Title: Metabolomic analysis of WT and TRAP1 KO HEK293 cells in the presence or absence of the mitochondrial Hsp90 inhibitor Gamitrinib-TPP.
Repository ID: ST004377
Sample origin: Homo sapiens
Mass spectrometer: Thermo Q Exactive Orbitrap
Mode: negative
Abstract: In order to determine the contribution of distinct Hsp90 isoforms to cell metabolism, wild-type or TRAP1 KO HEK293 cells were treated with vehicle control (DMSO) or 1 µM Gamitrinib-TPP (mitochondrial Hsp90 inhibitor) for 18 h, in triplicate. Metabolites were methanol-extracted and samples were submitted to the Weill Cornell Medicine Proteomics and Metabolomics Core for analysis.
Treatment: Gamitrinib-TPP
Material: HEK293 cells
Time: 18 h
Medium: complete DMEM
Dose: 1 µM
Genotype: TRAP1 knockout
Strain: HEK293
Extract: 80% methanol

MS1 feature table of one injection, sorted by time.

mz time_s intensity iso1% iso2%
623.924 908 3.3e4 - -
450.949 909 1.5e5 24 -
374.967 909 4.8e4 - -
240.485 909 4.7e4 - -
163.040 909 4.0e4 - -
82.030 909 3.3e4 - -
645.905 909 2.7e4 - -
71.014 909 2.5e4 - -
213.002 910 6.9e4 - -
221.060 910 3.1e4 - -
273.023 912 3.3e4 - -
93.009 912 2.7e4 - -
336.888 913 1.3e5 - -
332.961 913 5.0e4 - -
295.005 913 4.3e4 - -
232.903 913 3.8e4 - -
111.031 913 3.1e4 - -
102.031 913 2.7e4 - -
130.040 913 2.5e4 - -
166.051 913 2.4e4 - -
202.027 913 2.4e4 - -
191.027 914 2.0e5 - -
293.998 914 1.6e5 - -
273.011 914 7.6e4 - -
191.006 914 7.1e4 - -
310.979 914 6.9e4 - -
456.846 914 3.8e4 - -
141.023 914 3.5e4 - -
129.970 914 3.2e4 - -
191.040 914 3.2e4 - -
434.864 914 2.4e4 - -
409.110 916 2.9e5 15 -
85.030 916 1.5e5 - -
191.032 916 1.3e5 - -
190.950 916 9.0e4 - -
295.996 916 4.7e4 - -
190.015 916 4.0e4 - -
140.047 916 2.8e4 - -
185.155 916 2.6e4 - -
84.009 916 2.6e4 - -
191.037 917 3.8e4 - -
162.031 917 2.5e4 - -
189.041 918 2.4e5 - -
131.083 918 2.3e5 - -
304.061 918 5.1e4 - -
502.930 918 5.0e4 - -
262.057 918 4.9e4 - -
458.948 918 2.5e4 - -
339.992 920 3.7e4 - -
216.013 920 3.0e4 - -
214.969 921 2.6e4 - -
183.103 921 2.4e4 - -
358.055 922 6.0e4 - -
274.907 922 3.8e4 - -
122.033 922 2.4e4 - -
360.971 924 7.1e4 - -
155.010 924 2.8e4 - -
380.935 925 5.7e4 - -
164.957 925 2.8e4 - -
191.013 926 1.2e5 - -
205.036 926 7.6e4 - -
358.870 926 3.9e4 - -
220.887 926 3.1e4 - -
478.828 926 2.7e4 - -
175.025 927 8.3e4 - -
278.932 927 4.6e4 - -
141.012 927 3.9e4 - -
312.823 927 2.7e4 - -
155.947 927 2.4e4 - -
414.876 929 2.6e4 - -
143.010 929 2.5e4 - -
238.911 930 4.3e4 - -
155.009 930 3.4e4 - -
119.039 930 3.0e4 - -
89.027 930 2.6e4 - -
298.932 931 1.7e5 - -
276.895 931 9.4e4 - -
320.914 931 5.3e4 - -
260.976 933 2.7e5 - -
402.056 933 6.0e4 - -
124.007 933 4.0e4 - -
244.953 933 2.5e4 - -
422.088 934 4.2e5 18 -
115.015 934 2.2e5 - -
169.062 934 4.0e4 - -
119.031 934 3.1e4 - -
369.000 935 4.4e4 - -
276.950 935 4.2e4 - -
480.828 935 3.4e4 - -
159.041 935 2.7e4 - -
286.068 937 1.0e5 - -
380.881 937 2.4e4 - -
200.955 938 4.9e4 - -
230.530 938 3.7e4 - -
260.892 938 2.6e4 - -
418.891 938 2.5e4 - -
154.975 939 5.5e4 - -
186.519 939 2.9e4 - -
78.959 941 2.6e5 - -
137.941 941 2.0e5 - -
110.940 941 3.2e4 - -
288.909 941 2.6e4 - -
202.027 941 2.4e4 - -
154.966 942 2.0e5 - -
135.045 942 1.2e5 - -
216.981 942 7.6e4 - -
350.909 942 4.3e4 - -
186.934 942 3.3e4 - -
211.931 942 2.5e4 - -
145.062 943 8.0e4 - -
409.879 943 4.5e4 - -
468.846 943 2.6e4 - -
348.912 945 4.1e5 - -
253.924 945 2.6e5 23 -
390.869 945 1.7e5 - -
254.921 945 1.7e5 - -
270.935 945 1.7e5 - -
138.980 945 3.8e4 - -
141.023 945 3.4e4 - -
139.938 945 3.4e4 - -
410.878 945 3.2e4 - -
175.947 946 2.1e5 - -
162.956 946 5.0e4 - -
167.046 946 2.9e4 - -
156.042 946 2.8e4 - -
119.039 946 2.6e4 - -
184.938 947 7.2e4 - -
565.951 947 5.2e4 - -
272.472 947 2.8e4 - -
146.046 949 3.1e5 - -
78.959 949 3.1e5 - -
235.913 949 1.2e5 - -
305.045 949 9.7e4 - -
271.974 949 4.5e4 - -
174.939 949 4.1e4 - -
140.010 949 2.5e4 - -
301.484 950 1.6e5 28 -
294.881 950 7.4e4 - -
428.887 950 2.7e4 - -
543.966 951 1.4e5 - -
603.977 951 5.2e4 - -
320.462 951 3.4e4 - -
685.915 951 3.0e4 - -
442.018 952 2.2e5 12 -
236.911 952 7.8e4 - -
641.949 952 3.1e4 - -
271.473 954 1.7e5 - -
313.891 954 1.3e5 - -
349.912 954 7.2e4 - -
396.866 954 3.6e4 - -
174.940 954 3.1e4 - -
348.903 954 2.7e4 - -
408.879 955 2.1e5 - -
426.890 955 1.9e5 20 -
314.889 955 8.2e4 - -
372.858 955 5.8e4 - -
256.950 955 5.4e4 - -
486.856 955 4.8e4 - -
504.867 955 4.5e4 - -
347.919 955 4.0e4 - -
474.844 955 3.6e4 - -
412.887 955 3.2e4 - -
414.876 955 3.2e4 - -
391.869 955 2.9e4 - -
236.918 955 2.8e4 - -
176.951 956 6.6e4 - -
275.872 956 4.6e4 - -
339.200 956 2.9e4 - -
239.872 958 4.5e4 - -
191.029 958 4.0e4 - -
265.148 958 3.8e4 - -
356.910 958 2.9e4 - -
446.964 958 2.8e4 - -
242.873 959 4.5e4 - -
316.888 960 3.7e4 - -
141.023 960 3.6e4 - -
136.965 960 2.4e4 - -
238.870 962 7.7e4 - -
237.871 962 7.5e4 - -
236.871 962 4.1e4 - -
119.039 962 2.9e4 - -
229.954 962 2.6e4 - -
96.973 962 2.4e4 - -
160.893 963 3.8e4 - -
98.967 964 6.6e4 - -
162.894 964 4.3e4 - -
414.888 964 4.1e4 - -
352.850 966 4.7e4 - -
159.894 966 2.7e4 - -
156.895 966 2.6e4 - -
411.888 966 2.5e4 - -
274.873 967 2.0e5 - -
197.895 967 4.2e4 - -
334.928 967 3.5e4 - -
139.999 967 2.6e4 - -
196.895 968 3.4e5 - -
390.116 968 5.0e4 - -
579.030 970 3.2e5 18 -
289.010 970 1.5e5 - -
240.871 970 9.4e4 - -
